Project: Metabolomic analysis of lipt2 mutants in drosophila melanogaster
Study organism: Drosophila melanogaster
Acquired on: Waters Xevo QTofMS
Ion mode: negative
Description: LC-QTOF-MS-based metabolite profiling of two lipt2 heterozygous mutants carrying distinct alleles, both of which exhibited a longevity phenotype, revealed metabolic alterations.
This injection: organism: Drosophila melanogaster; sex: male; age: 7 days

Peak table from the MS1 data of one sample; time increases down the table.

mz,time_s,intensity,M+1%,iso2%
202.989,7,3.2e1,-,-
112.986,13,1.9e1,-,-
118.921,16,1.8e1,-,-
240.968,18,1.9e1,-,-
201.026,20,5.7e2,22,-
142.976,21,1.5e2,-,-
127.002,21,1.2e2,-,-
478.988,21,9.8e1,-,-
320.999,21,7.6e1,-,-
396.984,21,6.8e1,-,-
223.021,21,5.6e1,-,-
141.017,21,1.1e3,5,-
156.991,21,1.0e3,5,8
299.006,21,1.1e2,-,-
238.995,21,1.1e2,-,-
352.947,21,9.2e1,-,-
354.950,21,2.1e1,-,-
173.106,22,5.2e1,-,-
338.962,22,3.3e1,-,-
236.064,23,1.8e2,-,-
252.040,23,9.6e1,-,-
154.062,24,8.2e2,9,-
152.084,24,5.6e2,9,-
347.087,24,6.8e1,-,-
88.041,25,1.9e2,-,-
124.008,26,1.2e3,4,-
145.063,26,5.2e2,7,-
325.127,26,1.2e2,-,-
104.035,26,1.0e2,-,-
239.078,26,7.9e1,-,-
131.046,26,6.8e1,-,-
214.053,26,5.8e1,-,-
74.025,26,2.8e1,-,-
124.211,26,2.7e1,-,-
179.056,26,5.7e2,-,-
89.025,26,1.3e2,-,-
101.025,26,1.1e2,-,-
304.071,26,1.0e2,-,-
71.014,26,8.8e1,-,-
118.051,26,7.9e1,-,-
113.026,26,7.5e1,-,-
161.045,26,7.3e1,-,-
143.036,26,5.1e1,-,-
284.104,26,4.9e1,-,-
298.115,26,3.6e1,-,-
127.050,26,3.3e1,-,-
149.048,26,1.9e1,-,-
473.161,26,1.9e1,-,-
376.103,27,9.5e2,13,-
466.126,27,6.6e2,18,-
401.132,27,5.5e2,18,-
718.221,27,3.5e2,30,9
487.178,27,1.6e2,-,-
164.039,27,1.2e2,-,-
808.245,27,9.8e1,-,-
119.035,27,8.2e1,-,-
181.072,27,4.2e1,-,-
446.151,27,4.2e1,-,-
460.173,27,3.0e1,-,-
151.062,27,1.8e1,-,-
456.176,28,1.4e2,-,-
387.116,28,9.1e1,-,-
341.110,28,9.0e1,-,-
506.154,28,6.1e1,29,-
114.057,28,4.9e2,8,-
341.113,28,8.2e1,-,-
181.069,28,3.0e1,-,-
639.235,29,1.7e1,-,-
482.131,30,1.1e2,-,-
584.198,30,4.2e1,-,-
665.212,30,4.0e1,-,-
173.011,30,3.5e1,-,-
307.075,30,3.0e1,-,-
99.008,30,1.9e1,-,-
129.020,30,1.7e1,-,-
320.075,31,3.6e1,-,-
112.989,31,2.0e1,-,-
140.012,31,3.6e2,-,-
168.044,31,1.7e2,-,-
78.960,31,6.6e1,-,-
116.071,31,5.8e1,-,-
323.081,31,5.1e1,-,-
281.032,31,2.9e1,-,-
242.080,33,2.2e2,-,-
148.044,37,5.5e1,-,-
141.017,38,1.2e2,-,-
156.992,38,5.5e1,-,-
127.003,40,3.5e1,-,-
180.066,41,1.9e2,-,-
146.083,42,2.0e1,-,-
217.004,43,7.6e1,-,-
202.987,43,3.5e1,-,-
126.999,44,3.6e1,-,-
124.007,44,2.0e1,-,-
253.071,48,7.5e2,8,-
507.148,48,1.6e2,-,-
275.052,48,4.4e1,-,-
78.960,48,3.4e1,-,-
761.225,48,2.1e1,-,-
130.088,49,1.3e2,-,-
315.084,51,4.5e1,-,-
146.046,52,1.7e3,8,1
128.036,52,1.9e2,-,-
331.052,52,3.0e1,-,-
386.112,52,2.2e1,-,-
102.056,52,7.3e1,-,-
132.030,53,7.9e2,4,-
115.004,53,2.7e1,-,-
118.920,53,1.6e1,-,-
333.063,54,4.2e1,-,-
88.042,54,3.7e1,-,-
258.041,55,3.3e1,-,-
202.991,56,2.4e1,-,-
217.006,57,5.9e1,-,-
140.012,59,1.6e1,-,-
195.297,61,5.4e2,-,-
196.058,61,4.4e2,-,-
391.110,61,4.1e2,-,-
197.057,61,1.3e2,-,-
177.042,61,5.0e1,-,-
119.037,61,2.8e1,-,-
149.047,61,2.3e1,-,-
131.039,61,2.0e1,-,-
195.050,62,6.6e3,-,-
78.960,62,1.2e2,-,-
197.053,62,1.2e2,-,-
389.096,62,1.0e2,-,-
129.020,62,9.5e1,-,-
165.039,62,2.5e1,-,-
96.970,63,8.2e2,-,-
292.921,63,6.0e1,-,-
72.994,63,1.9e1,-,-
183.017,64,2.1e2,-,-
132.948,64,1.3e2,-,-
167.021,64,9.1e1,-,-
134.943,64,4.5e1,-,-
70.948,65,5.6e1,-,-
72.944,65,5.5e1,-,-
200.100,65,2.8e1,-,-
191.018,66,3.2e1,-,-
455.080,68,5.0e1,-,-
387.076,68,3.6e1,-,-
259.022,69,2.4e2,-,-
270.990,70,2.6e1,-,-
119.034,70,2.4e1,-,-
135.030,70,1.8e1,-,-
191.020,70,9.2e1,-,-
112.988,70,4.6e1,-,-
226.997,71,6.5e2,8,36
173.009,71,1.6e2,13,-
99.010,71,1.2e2,-,-
208.985,72,6.6e1,-,-
142.998,72,2.8e1,-,-
111.008,73,4.2e1,-,-
202.991,73,2.1e1,-,-
445.054,74,5.1e1,-,-
289.033,75,2.8e1,-,-
286.062,75,2.0e1,-,-
270.947,76,8.5e1,-,-
267.079,76,3.5e1,-,-
78.920,77,6.3e1,-,-
116.900,77,1.6e1,-,-
80.919,77,6.4e1,-,-
193.035,78,8.2e2,9,-
171.007,78,4.4e2,-,-
119.037,78,2.5e1,-,-
261.027,78,1.6e1,-,-
103.003,79,1.5e2,-,-
365.046,79,5.0e1,-,-
78.960,79,3.3e1,-,-
202.987,79,2.2e1,-,-
119.033,81,2.1e1,-,-
152.993,81,1.8e1,-,-
89.024,84,1.1e2,-,-
184.001,87,2.7e1,-,-
259.027,91,4.8e1,-,-
174.099,94,5.9e2,-,-
164.072,94,6.8e1,-,-
118.919,94,4.9e1,-,-
168.990,96,2.7e1,-,-
112.986,100,1.8e1,-,-
127.002,104,5.9e1,-,-
156.991,105,4.9e1,-,-
128.035,107,5.9e1,-,-
128.038,108,5.6e1,-,-
119.034,109,2.2e1,-,-
202.988,112,3.6e1,-,-
112.986,113,2.0e1,-,-
119.037,114,2.3e1,-,-
118.918,122,2.4e1,-,-
112.987,124,2.1e1,-,-
240.968,131,2.0e1,-,-
217.004,134,8.9e1,-,-
156.991,136,4.8e1,-,-
119.036,138,2.5e1,-,-
87.009,140,4.4e1,-,-
306.079,143,2.9e2,17,-
306.076,145,2.8e2,-,-
217.005,150,6.6e1,12,-
119.034,151,2.6e1,-,-
